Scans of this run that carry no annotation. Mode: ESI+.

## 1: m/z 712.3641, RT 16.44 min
[70.0653,5], [191.0821,5],
[197.1287,5], [209.0941,9],
[263.1402,49], [319.1558,4],
[337.1508,100], [422.2360,17],
[450.2321,43], [712.3636,53]

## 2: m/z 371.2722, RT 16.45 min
[73.0483,24], [222.9383,9],
[248.9897,16], [250.9692,56],
[257.1858,8], [258.1873,14],
[265.0204,18], [266.9980,100],
[281.0547,22], [355.0724,37]

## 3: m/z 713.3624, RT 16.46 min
[217.1348,17], [229.1550,70],
[263.1383,16], [337.1521,33],
[338.1425,13], [450.2373,16],
[451.2263,16], [457.2007,10],
[473.2683,33], [713.3546,100]

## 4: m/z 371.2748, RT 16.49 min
[73.0485,37], [207.0350,10],
[222.9328,12], [248.9877,22],
[250.9661,56], [258.1908,15],
[265.0206,18], [266.9980,100],
[281.0532,20], [355.0684,35]

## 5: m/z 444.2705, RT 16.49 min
[69.0686,34], [72.0828,41],
[86.0988,22], [149.0539,20],
[162.0639,41], [186.1131,55],
[214.1135,35], [285.1748,27],
[313.1770,100], [390.2568,32]

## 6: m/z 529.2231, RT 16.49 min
[148.0769,14], [151.0471,14],
[175.0799,15], [183.1127,8],
[301.1000,10], [488.0961,38],
[511.1872,26], [529.2156,100]

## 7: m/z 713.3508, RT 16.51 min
[70.0670,10], [217.1334,20],
[229.1535,100], [338.1299,13],
[457.2078,10], [473.2760,28],
[485.2096,17], [582.2363,6],
[695.3484,10], [713.3567,22]

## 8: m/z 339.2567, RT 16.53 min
[149.1125,9], [156.0844,7],
[177.1193,10], [178.1209,8],
[261.1243,6], [303.2448,10],
[303.2629,15], [321.2155,14],
[321.2643,100], [339.2521,21]

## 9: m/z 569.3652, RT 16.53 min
[70.0647,12], [160.1329,7],
[197.0887,6], [197.0972,7],
[214.1190,20], [257.1869,100],
[356.2446,10], [407.1907,15],
[482.1779,5], [551.2831,7]

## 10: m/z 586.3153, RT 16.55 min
[70.0679,12], [239.1381,14],
[263.1364,21], [264.1343,29],
[265.1322,9], [324.1854,14],
[360.1893,36], [361.1946,85],
[362.1952,100], [586.3131,23]

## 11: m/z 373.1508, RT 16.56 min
[73.0480,40], [198.0711,22],
[250.9700,32], [250.9817,25],
[252.9650,74], [267.0051,35],
[268.9972,100], [283.0399,18],
[357.0667,34], [373.1498,22]

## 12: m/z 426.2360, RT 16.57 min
[85.0304,5], [123.0478,14],
[150.0568,8], [154.0724,6],
[182.1488,5], [196.0666,19],
[313.1217,9], [333.1104,6],
[334.1041,9], [426.2361,100]

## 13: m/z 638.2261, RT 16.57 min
[223.0474,31], [269.0352,38],
[271.0616,16], [366.0875,22],
[368.1151,100], [386.1114,27],
[398.1145,16], [414.1085,90],
[414.1382,15], [592.2289,18]

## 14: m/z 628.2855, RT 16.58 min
[70.0665,11], [291.1789,27],
[376.1507,16], [388.2275,100],
[404.1497,12], [404.1628,18],
[582.2966,11], [608.2502,37],
[608.2862,14], [610.2704,13]

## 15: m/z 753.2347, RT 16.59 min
[205.0471,14], [218.0499,1],
[301.0656,10], [416.1402,1],
[529.1819,3], [622.2745,3],
[723.2103,3], [735.3848,3],
[753.2359,100]

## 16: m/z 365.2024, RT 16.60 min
[120.0828,11], [154.0820,6],
[172.1144,5], [208.1416,6],
[252.1186,33], [252.1375,7],
[277.1627,15], [294.2124,5],
[347.1558,8], [365.2008,100]

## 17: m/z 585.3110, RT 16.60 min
[70.0677,16], [195.1124,3],
[239.1408,5], [263.1393,37],
[264.1413,29], [322.1772,6],
[323.1836,5], [360.1923,45],
[361.1955,100], [585.3071,14]

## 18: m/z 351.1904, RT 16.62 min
[86.0982,12], [120.0793,24],
[130.0651,3], [131.0536,5],
[158.1177,16], [166.0883,19],
[200.1111,4], [208.0948,4],
[237.0978,5], [351.1866,100]

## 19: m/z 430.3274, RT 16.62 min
[86.0982,72], [132.1046,50],
[186.1415,28], [186.1546,14],
[199.1826,100], [204.1569,67],
[209.0745,22], [266.0921,39],
[342.0481,13], [412.3205,63]

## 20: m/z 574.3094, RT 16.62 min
[86.0979,17], [263.1428,28],
[294.1910,19], [322.1700,23],
[354.1731,40], [360.1964,100],
[364.1958,14], [407.2704,13],
[477.2527,19], [574.3104,92]

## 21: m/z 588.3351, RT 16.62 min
[249.0794,6], [251.1386,3],
[316.1582,4], [343.1774,2],
[344.1576,2], [362.1683,25],
[364.1863,2], [429.2433,6],
[475.2543,32], [588.3354,100]

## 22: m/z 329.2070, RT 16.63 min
[70.0665,68], [86.0993,31],
[98.9823,20], [144.1006,100],
[158.1179,78], [166.1242,6],
[209.1015,7], [283.0009,8],
[283.1225,18], [311.2614,6]

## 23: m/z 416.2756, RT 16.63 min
[70.0682,21], [72.0832,81],
[86.0970,66], [130.0880,31],
[158.1143,100], [158.1243,14],
[178.1666,15], [231.1680,74],
[285.1864,19], [398.2946,26]

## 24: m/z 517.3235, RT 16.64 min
[86.0969,100], [159.0776,14],
[199.1837,16], [245.1762,26],
[245.1906,17], [255.1355,62],
[273.1505,85], [358.2412,68],
[386.2222,52], [386.2485,16]

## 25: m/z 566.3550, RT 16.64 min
[86.0982,75], [181.0940,36],
[199.1815,22], [294.1827,46],
[322.1678,28], [358.2713,19],
[407.2444,31], [407.2596,79],
[435.2591,100], [548.3082,40]

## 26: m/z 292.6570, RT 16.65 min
[68.0562,11], [70.0672,100],
[81.0720,6], [86.1017,12],
[91.0557,20], [120.0789,29],
[123.0813,7], [149.0166,11],
[201.0444,13], [275.0919,7]

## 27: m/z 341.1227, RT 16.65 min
[140.0467,16], [140.0540,9],
[152.0695,22], [154.0697,10],
[165.0709,16], [167.0597,100],
[182.0832,21], [195.0534,29],
[212.0791,27], [323.1855,27]

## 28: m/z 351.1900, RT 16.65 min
[86.0946,8], [99.0424,2],
[120.0808,7], [138.0569,4],
[158.0957,3], [158.1130,3],
[158.1276,3], [166.0961,5],
[333.1554,10], [351.1898,100]

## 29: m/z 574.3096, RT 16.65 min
[86.0976,28], [226.1198,42],
[243.1464,17], [263.1432,42],
[294.1852,31], [354.1681,28],
[354.1838,13], [360.1904,100],
[407.2598,56], [470.2491,12]

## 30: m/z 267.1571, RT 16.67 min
[94.0460,6], [107.0534,3],
[135.0751,14], [136.1121,7],
[142.1224,7], [149.0583,26],
[165.0728,8], [208.1028,18],
[267.1606,100]

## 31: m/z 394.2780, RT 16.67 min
[95.0581,6], [281.1310,19],
[304.2245,40], [311.2143,10],
[312.1199,20], [376.2587,100],
[394.2810,68]

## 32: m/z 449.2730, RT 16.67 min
[187.0950,1], [303.1523,7],
[362.1626,6], [431.2759,12],
[449.2693,100]

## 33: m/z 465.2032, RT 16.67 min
[163.0771,6], [167.0704,25],
[193.0896,2], [219.0963,2],
[238.1082,2], [351.1385,5],
[377.1571,10], [387.1952,7],
[447.1928,10], [465.2020,100]

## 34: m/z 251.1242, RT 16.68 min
[59.0529,38], [67.0557,100],
[78.0498,65], [98.9750,24],
[98.9858,85], [119.0858,80],
[133.0775,28], [147.0920,89],
[151.0446,90], [205.0916,35]

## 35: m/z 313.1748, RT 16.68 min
[82.0664,39], [126.0903,84],
[138.0513,28], [154.0907,100],
[164.0629,72], [182.0798,69],
[182.0954,55], [195.0448,30],
[207.0679,31], [207.1065,39]

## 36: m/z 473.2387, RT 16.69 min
[70.0687,17], [120.0801,53],
[144.1011,100], [160.1367,22],
[178.0193,14], [183.0842,14],
[187.1084,62], [215.0958,92],
[291.1704,36], [314.1627,25]

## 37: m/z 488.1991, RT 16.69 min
[70.0677,4], [153.0711,2],
[198.1415,2], [263.1272,2],
[264.1338,3], [392.0672,3],
[428.1564,3], [428.1892,5],
[470.2108,10], [488.1938,100]

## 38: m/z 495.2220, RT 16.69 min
[91.0558,80], [152.0514,34],
[211.0868,20], [279.2353,23],
[311.0823,73], [324.1335,100],
[450.1797,88]

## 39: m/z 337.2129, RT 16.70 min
[77.0419,4], [86.1014,12],
[96.0405,4], [101.0616,3],
[157.0947,17], [158.1152,15],
[163.1428,2], [168.1475,4],
[206.0952,2], [337.2084,100]

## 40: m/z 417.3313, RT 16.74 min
[86.0947,12], [163.0770,11],
[253.0915,13], [364.2805,16],
[367.0831,12], [385.0652,12],
[385.0783,14], [399.3098,58],
[399.3347,31], [417.3293,100]

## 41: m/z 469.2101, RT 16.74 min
[105.0703,8], [131.0494,7],
[152.0665,12], [170.0948,46],
[198.0919,100], [226.0884,40],
[245.1055,7], [267.1483,29],
[295.1328,21], [469.2065,51]

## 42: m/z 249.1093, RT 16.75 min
[84.9549,16], [91.0542,66],
[93.0725,50], [166.9401,45],
[207.1552,100]

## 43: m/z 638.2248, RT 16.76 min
[299.0418,12], [384.1361,22],
[412.1309,10], [414.1129,10],
[430.1426,24], [507.1311,9],
[592.2083,21], [592.2329,13],
[620.1690,9], [638.2162,100]

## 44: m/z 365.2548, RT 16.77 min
[67.0569,14], [70.0693,14],
[79.0561,15], [91.0561,22],
[93.0690,12], [95.0843,12],
[98.9863,12], [139.1085,20],
[177.0050,11], [293.2139,100]

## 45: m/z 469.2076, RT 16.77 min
[105.0676,10], [120.0487,16],
[131.0513,17], [168.0772,12],
[170.0951,44], [198.0914,100],
[226.0796,25], [267.1511,28],
[409.2225,23], [469.2070,33]

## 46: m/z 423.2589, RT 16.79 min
[86.0991,100], [129.0730,53],
[144.0739,12], [152.9995,13],
[155.0795,19], [197.1306,7],
[405.2055,72], [406.1762,41]

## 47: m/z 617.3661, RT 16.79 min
[70.0683,9], [86.0990,13],
[131.1162,9], [242.1522,44],
[263.1412,100], [355.2285,13],
[376.2073,20], [376.2302,24],
[409.1339,11], [606.3038,14]

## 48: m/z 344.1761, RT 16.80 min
[91.0528,17], [93.0663,12],
[121.0641,32], [152.0577,11],
[160.0875,27], [168.0848,8],
[222.0999,7], [224.1177,60],
[327.0810,25], [344.1789,100]

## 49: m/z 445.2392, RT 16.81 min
[73.0446,3], [147.0663,5],
[167.1143,5], [240.0732,8],
[324.9831,19], [341.0226,40],
[399.2123,5], [445.2451,100]

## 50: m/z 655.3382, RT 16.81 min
[229.1532,100], [263.1318,42],
[283.1184,16], [295.0952,22],
[347.1669,24], [399.2123,26],
[441.2503,20], [454.1783,27],
[609.2610,16], [637.2474,16]

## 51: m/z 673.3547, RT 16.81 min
[263.1382,100], [360.1972,32],
[383.1940,12], [383.2382,16],
[411.2276,19], [584.3146,46],
[655.3417,12], [656.2831,37],
[656.3898,12], [673.3564,21]

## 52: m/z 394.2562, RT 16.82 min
[86.0986,6], [103.0534,6],
[151.0299,7], [182.1145,4],
[200.1330,19], [233.1680,12],
[235.1078,3], [304.1014,5],
[394.2510,100]

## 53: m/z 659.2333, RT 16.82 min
[167.0724,31], [175.0741,18],
[181.0464,55], [195.0648,10],
[203.0662,12], [235.0990,100],
[337.1021,11], [415.1344,46],
[433.1468,29], [591.1953,11]

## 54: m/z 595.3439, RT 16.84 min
[70.0641,26], [144.0798,13],
[160.1259,9], [203.0916,15],
[221.1115,21], [240.0940,27],
[257.1833,100], [360.1779,7]

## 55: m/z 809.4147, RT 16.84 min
[217.1290,25], [245.1345,20],
[337.1507,100], [360.1977,29],
[450.2142,16], [450.2377,41],
[666.3467,42], [694.3466,56],
[694.3889,17], [809.4097,92]

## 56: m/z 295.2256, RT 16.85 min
[81.0356,38], [91.0512,37],
[120.0819,34], [136.0804,72],
[161.1338,29], [165.1235,40],
[199.0285,54], [207.0282,100],
[249.1501,37], [277.1953,64]

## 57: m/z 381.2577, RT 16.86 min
[86.0978,27], [120.0819,6],
[121.0631,5], [145.0246,7],
[207.0770,2], [234.1474,42],
[234.1678,6], [381.2578,100]

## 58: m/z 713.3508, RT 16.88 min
[70.0670,10], [102.0546,4],
[181.0938,9], [209.0811,4],
[263.1391,91], [338.1283,43],
[367.2006,6], [423.2220,40],
[451.2189,30], [713.3485,100]

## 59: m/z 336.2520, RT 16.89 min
[107.0743,4], [120.0812,5],
[164.0698,5], [176.1461,4],
[246.2263,13], [274.2118,20],
[274.2264,10], [292.2190,18],
[292.2373,9], [336.2541,100]

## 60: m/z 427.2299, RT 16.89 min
[70.0676,50], [171.1133,26],
[239.0914,31], [261.0858,21],
[303.1707,34], [381.2050,51],
[398.2108,39], [409.1491,53],
[409.2054,27], [409.2825,100]

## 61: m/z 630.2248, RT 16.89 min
[167.0651,31], [181.0499,91],
[235.0966,73], [236.1026,18],
[255.0903,19], [291.1775,20],
[427.2103,16], [434.1581,33],
[612.2205,59], [630.2196,100]

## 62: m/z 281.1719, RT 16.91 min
[56.9672,7], [120.0835,6],
[122.0314,10], [149.0157,11],
[150.0298,32], [151.0241,52],
[173.1082,8], [205.0219,21],
[248.9852,37], [281.1682,100]

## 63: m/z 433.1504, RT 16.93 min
[105.0645,23], [109.0676,18],
[145.1005,14], [167.0720,33],
[172.1337,7], [205.0531,24],
[217.0424,33], [387.1712,100],
[415.1933,46], [415.2939,23]

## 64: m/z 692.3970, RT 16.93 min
[169.1344,52], [245.1055,10],
[257.1843,14], [309.1461,23],
[408.2157,14], [436.2158,100],
[453.3019,14], [549.2939,39],
[549.3182,50], [674.2512,17]

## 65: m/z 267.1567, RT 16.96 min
[72.0859,3], [91.0579,4],
[121.0877,15], [156.8874,17],
[180.0796,8], [197.1089,8],
[224.1162,6], [251.1476,3],
[252.1551,3], [267.1562,100]

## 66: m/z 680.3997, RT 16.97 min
[229.1544,100], [309.1365,32],
[338.2013,15], [407.2285,16],
[424.2415,25], [452.2505,17],
[456.2782,28], [634.2054,21],
[662.2805,37], [663.3784,60]

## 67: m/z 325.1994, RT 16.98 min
[72.0818,14], [93.0687,78],
[109.0338,17], [161.0900,41],
[167.0724,21], [173.0952,43],
[180.0991,76], [223.1085,24],
[237.1325,100]

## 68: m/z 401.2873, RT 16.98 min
[91.0566,3], [257.0561,2],
[258.1523,2], [262.0888,2],
[275.1925,3], [316.0865,4],
[337.1236,3], [348.2958,2],
[383.3265,2], [401.2864,100]

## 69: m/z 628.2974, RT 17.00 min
[70.0642,26], [144.0999,98],
[217.1255,46], [273.0988,15],
[307.1790,8], [320.1161,16],
[338.1465,32], [388.2225,100],
[398.2189,26], [457.2209,57]

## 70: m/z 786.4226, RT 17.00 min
[369.2545,28], [508.2314,22],
[508.2700,22], [561.3043,86],
[562.3006,92], [608.1954,24],
[620.3546,70], [621.3002,24],
[621.3242,27], [621.3574,100]

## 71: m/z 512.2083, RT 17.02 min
[96.0962,22], [167.0663,22],
[186.1193,23], [198.0905,47],
[221.0452,50], [266.1367,27],
[318.1446,100], [324.1091,10],
[332.2002,51], [332.2220,41]

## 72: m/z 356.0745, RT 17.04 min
[126.9800,4], [150.9837,5],
[169.0003,6], [177.0053,4],
[179.0083,13], [225.0180,63],
[243.0317,100], [249.1766,10],
[287.0527,12], [315.0549,6]

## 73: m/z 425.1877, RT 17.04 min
[105.0724,2], [224.0855,10],
[425.1922,100]

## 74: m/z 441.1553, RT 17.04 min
[132.0854,6], [229.1491,4],
[271.1271,8], [351.2122,9],
[441.1547,100]

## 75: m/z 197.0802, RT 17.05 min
[65.0423,100], [93.0351,85],
[98.0592,19], [108.0227,44],
[110.0390,18], [123.0422,14],
[125.0618,38], [140.0480,15],
[151.0343,16], [169.0451,58]

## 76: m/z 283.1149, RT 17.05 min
[67.0586,13], [138.9878,19],
[139.0477,19], [145.1048,6],
[211.0915,100], [213.8840,31]

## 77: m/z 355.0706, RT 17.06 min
[123.1118,12], [137.0677,12],
[163.0410,17], [165.0737,10],
[166.0760,10], [250.9670,34],
[251.0749,21], [251.1219,17],
[267.0041,100], [286.0683,22]

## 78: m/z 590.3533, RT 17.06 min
[120.0841,17], [187.1417,50],
[215.1322,19], [225.1441,7],
[229.1556,100], [245.1288,14],
[376.2271,24], [572.1888,8],
[572.2785,11], [590.3610,79]

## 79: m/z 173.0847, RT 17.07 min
[55.9363,36], [55.9438,21],
[69.0444,16], [90.9026,100],
[91.0580,24], [95.0836,25],
[115.0503,21], [131.9266,29],
[131.9387,22], [144.0837,23]

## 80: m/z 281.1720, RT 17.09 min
[91.0619,14], [103.0605,18],
[118.9949,12], [151.0316,22],
[159.0108,14], [186.9753,30],
[191.0018,45], [207.1023,21],
[265.0309,24], [281.1745,100]

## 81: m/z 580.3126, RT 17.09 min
[70.0676,43], [217.1208,19],
[217.1324,61], [245.1334,29],
[302.1532,100], [387.2310,20],
[387.2523,34], [415.2413,47],
[498.1055,19], [580.3048,41]

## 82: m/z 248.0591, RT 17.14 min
[95.0158,51], [115.0557,42],
[116.9923,33], [153.0712,54],
[155.0887,33], [157.0000,44],
[183.0816,100], [187.0041,93],
[188.9113,24], [230.1396,50]

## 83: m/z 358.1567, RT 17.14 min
[268.2260,11], [286.2291,18],
[296.1147,7], [311.1073,10],
[312.1369,7], [313.1120,10],
[314.1283,21], [326.1441,9],
[341.0948,12], [358.1559,100]

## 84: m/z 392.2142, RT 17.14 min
[57.0763,4], [72.0825,3],
[120.0778,6], [147.0435,4],
[149.0244,53], [150.0267,31],
[169.0723,3], [244.0906,4],
[275.2035,4], [392.2188,100]

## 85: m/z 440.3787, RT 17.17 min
[202.0834,9], [326.1763,9],
[327.1826,11], [348.2894,19],
[375.3269,11], [387.3347,13],
[404.3621,100], [405.3472,20],
[422.1987,9], [422.3735,65]

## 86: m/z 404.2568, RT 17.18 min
[70.0684,30], [120.0785,18],
[135.0796,19], [165.1308,7],
[183.1538,23], [194.1158,44],
[211.1494,8], [243.2147,9],
[291.1679,100], [404.2567,33]

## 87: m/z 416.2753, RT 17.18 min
[55.0602,8], [72.0823,65],
[86.0975,33], [158.1181,100],
[186.1091,32], [186.1195,11],
[231.1712,47], [285.1826,33],
[362.2815,9], [398.2950,14]

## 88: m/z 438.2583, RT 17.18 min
[167.0733,2], [226.1020,10],
[244.0945,11], [279.1652,11],
[307.1533,2], [324.0446,2],
[325.1715,44], [392.1971,5],
[420.1616,2], [438.2581,100]

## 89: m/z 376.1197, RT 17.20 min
[81.0727,20], [122.0619,14],
[137.0894,30], [155.1033,16],
[185.0986,13], [195.0262,14],
[213.0526,19], [227.0424,39],
[249.0353,20], [376.1151,100]

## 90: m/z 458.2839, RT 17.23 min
[86.0981,100], [200.1238,77],
[200.1346,43], [228.1285,95],
[232.0965,73], [250.1076,67],
[253.0803,38], [267.0897,39],
[327.1852,54], [449.2338,38]

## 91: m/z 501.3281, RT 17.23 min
[86.0945,54], [132.1041,11],
[183.1119,8], [245.1864,43],
[257.1389,25], [257.1521,100],
[360.2018,46], [370.2439,24],
[421.0804,25], [455.1788,20]

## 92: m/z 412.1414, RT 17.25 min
[110.0572,19], [151.0457,34],
[180.1050,12], [216.0974,8],
[216.1081,9], [243.0912,11],
[244.1002,100], [268.0987,17],
[325.0733,16], [394.1340,19]

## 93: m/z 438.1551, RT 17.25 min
[59.0497,5], [160.0669,8],
[174.1336,4], [202.0871,4],
[216.1015,18], [244.0971,100],
[268.0960,10], [325.1884,38]

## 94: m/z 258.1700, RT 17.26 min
[71.0520,38], [86.0992,73],
[91.0606,14], [99.0462,100],
[156.0813,12], [160.1332,24],
[166.1199,25], [170.0884,16],
[184.1337,11], [212.1172,9]

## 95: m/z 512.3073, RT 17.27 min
[84.0459,37], [86.0989,98],
[129.0666,43], [160.1331,45],
[212.1150,22], [240.0954,78],
[273.2199,88], [325.1851,64],
[353.1767,100], [466.2516,41]

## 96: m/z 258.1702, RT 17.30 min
[71.0507,50], [86.0980,97],
[91.0592,9], [99.0448,100],
[110.0661,8], [160.1270,17],
[160.1464,9], [166.1173,10],
[166.1269,13], [184.1345,15]

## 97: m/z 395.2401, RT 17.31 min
[81.0739,3], [151.0844,3],
[151.1237,5], [274.1447,5],
[284.1214,1], [349.1049,5],
[359.1954,1], [377.2610,7],
[377.2780,14], [395.2386,100]

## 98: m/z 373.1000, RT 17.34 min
[73.0478,63], [208.9974,39],
[251.9603,54], [252.9612,78],
[266.9954,68], [267.0199,46],
[268.9867,59], [269.0028,100],
[283.0409,38], [357.0787,45]

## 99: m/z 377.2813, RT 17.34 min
[86.1009,33], [128.0569,35],
[147.0783,32], [173.0932,46],
[187.1051,66], [197.0958,46],
[245.0867,28], [271.1646,54],
[342.2534,33], [359.2746,100]

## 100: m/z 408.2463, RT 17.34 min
[72.0882,5], [158.0903,11],
[160.1330,18], [196.0956,29],
[211.0651,8], [221.1286,13],
[295.1625,100]

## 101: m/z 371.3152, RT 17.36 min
[73.0488,38], [111.0463,9],
[222.9368,13], [248.9851,23],
[250.9632,74], [265.0178,23],
[266.9966,100], [268.9753,12],
[281.0496,33], [355.0729,28]

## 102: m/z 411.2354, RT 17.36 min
[70.0696,11], [83.0857,7],
[95.0850,5], [150.0481,6],
[163.1140,10], [277.2137,35],
[316.1205,5], [321.1031,14],
[349.2501,10], [411.2403,100]

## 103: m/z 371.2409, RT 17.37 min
[73.0490,31], [222.9315,6],
[248.9872,13], [250.9666,44],
[265.0146,11], [266.9998,100],
[268.9730,7], [281.0497,21],
[355.0664,35], [371.2405,48]

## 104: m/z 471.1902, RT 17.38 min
[275.1187,4], [293.0793,3],
[293.0913,3], [305.1187,5],
[347.1301,2], [351.1346,13],
[363.1330,3], [396.1505,2],
[453.1729,8], [471.1933,100]

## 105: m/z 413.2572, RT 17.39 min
[70.0669,32], [84.0785,15],
[201.1604,12], [220.0729,6],
[255.1721,30], [301.1393,36],
[359.2784,8], [377.2798,49],
[395.2883,100], [395.3031,17]

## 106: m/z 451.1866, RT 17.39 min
[249.1187,3], [260.0970,4],
[279.0932,4], [289.0987,7],
[291.1123,6], [337.1397,7],
[343.1136,4], [393.1590,10],
[433.1665,4], [451.1919,100]

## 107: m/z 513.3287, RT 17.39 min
[72.0813,24], [158.1294,38],
[229.1489,100], [229.1584,15],
[285.1559,17], [285.1709,17],
[285.1880,73]

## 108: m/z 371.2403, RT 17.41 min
[73.0492,37], [222.9386,10],
[248.9903,17], [250.9672,51],
[265.0237,15], [267.0007,100],
[281.0525,25], [355.0576,9],
[355.0725,20], [371.2426,20]

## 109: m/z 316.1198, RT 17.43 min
[129.0682,11], [141.0661,6],
[142.0786,6], [151.0576,6],
[186.0920,17], [196.1145,17],
[209.0791,7], [224.0999,100],
[252.1016,37], [256.0953,8]

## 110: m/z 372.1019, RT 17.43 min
[73.0502,33], [86.0985,48],
[185.1631,51], [249.9833,23],
[250.9702,28], [251.9662,38],
[266.9981,61], [267.9999,100],
[282.0580,27], [356.0662,46]

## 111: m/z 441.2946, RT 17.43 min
[72.0847,20], [86.1028,22],
[158.1179,15], [167.0742,8],
[185.1340,16], [250.1812,37],
[351.2142,100], [441.2963,100]

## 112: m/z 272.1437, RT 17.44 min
[166.0670,5], [167.0683,4],
[202.0762,4], [241.0875,7],
[242.0923,9], [243.1021,36],
[244.1083,15], [256.1101,41],
[270.1283,7], [272.1410,100]

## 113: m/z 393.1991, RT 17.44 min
[120.0802,22], [147.0818,39],
[150.0274,35], [151.0293,22],
[167.1006,37], [215.1173,36],
[281.1770,20], [335.1599,100],
[375.1929,24], [375.2763,39]

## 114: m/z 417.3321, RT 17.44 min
[167.0672,27], [181.0482,15],
[191.0688,11], [247.0781,8],
[259.1839,8], [364.2911,13],
[385.0817,10], [399.3053,18],
[399.3377,11], [417.3344,100]

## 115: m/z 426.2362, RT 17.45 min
[120.0812,1], [128.0601,5],
[242.0825,7], [408.1338,2],
[426.2322,100]

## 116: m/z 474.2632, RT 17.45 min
[86.0964,46], [166.1233,5],
[184.1311,21], [212.1334,100],
[263.1358,9], [325.2179,21],
[342.1288,14], [474.2573,75]

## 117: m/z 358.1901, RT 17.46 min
[91.0558,8], [121.0627,12],
[156.0856,6], [158.0914,6],
[168.0792,5], [236.1189,5],
[238.1353,42], [341.0779,5],
[341.0973,11], [358.1901,100]

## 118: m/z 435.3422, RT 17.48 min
[93.0718,11], [210.1375,7],
[220.0761,7], [231.1651,11],
[381.3192,7], [417.2304,7],
[417.2650,7], [417.3169,7],
[417.3395,11], [435.3384,100]

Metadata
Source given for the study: vinegar
Acquired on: Agilent 5977B,  TripleTOF5600
Material: commercial vinegar
Project: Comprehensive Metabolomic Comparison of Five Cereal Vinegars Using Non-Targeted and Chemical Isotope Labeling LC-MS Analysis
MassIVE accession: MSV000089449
